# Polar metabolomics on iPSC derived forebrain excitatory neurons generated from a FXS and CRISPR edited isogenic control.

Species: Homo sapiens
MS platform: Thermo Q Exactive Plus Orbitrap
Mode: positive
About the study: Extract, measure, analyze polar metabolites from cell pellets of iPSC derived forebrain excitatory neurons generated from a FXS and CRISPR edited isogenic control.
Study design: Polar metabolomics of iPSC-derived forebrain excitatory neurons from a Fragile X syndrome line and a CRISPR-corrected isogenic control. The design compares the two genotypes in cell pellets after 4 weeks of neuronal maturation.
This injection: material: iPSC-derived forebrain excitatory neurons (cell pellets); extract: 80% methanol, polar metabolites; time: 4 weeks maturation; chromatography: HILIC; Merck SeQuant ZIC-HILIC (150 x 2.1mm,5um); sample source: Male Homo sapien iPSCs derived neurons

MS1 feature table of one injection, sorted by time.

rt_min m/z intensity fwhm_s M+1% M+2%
16.07 120.091 3.6e4 16 - -
16.07 220.170 2.6e4 32 - -
16.07 159.100 2.3e4 29 - -
16.09 251.070 3.0e4 19 - -
16.09 103.076 2.1e4 19 - -
16.12 70.066 2.5e5 13 - -
16.12 118.082 5.6e4 57 - -
16.12 199.170 2.7e4 12 - -
16.12 118.099 2.5e4 7 - -
16.12 213.215 2.1e4 19 - -
16.12 141.091 2.1e4 45 - -
16.14 201.160 3.2e4 160 - -
16.14 234.149 2.2e4 29 - -
16.14 76.104 1.9e4 6 - -
16.16 128.954 3.1e5 9 - -
16.16 74.103 6.5e4 17 - -
16.19 197.129 2.8e4 26 - -
16.19 149.082 2.7e4 90 - -
16.21 126.128 2.4e4 15 - -
16.21 134.081 2.4e4 36 - -
16.24 157.134 1.6e5 20 - -
16.24 229.236 2.3e4 55 - -
16.24 97.065 2.1e4 17 - -
16.26 122.060 2.0e4 6 - -
16.31 128.954 3.4e5 7 - -
16.38 133.105 2.6e4 12 - -
16.41 83.061 2.6e5 42 - -
16.41 70.066 2.5e5 12 - -
16.41 74.100 8.8e4 17 - -
16.45 128.954 3.6e5 6 - -
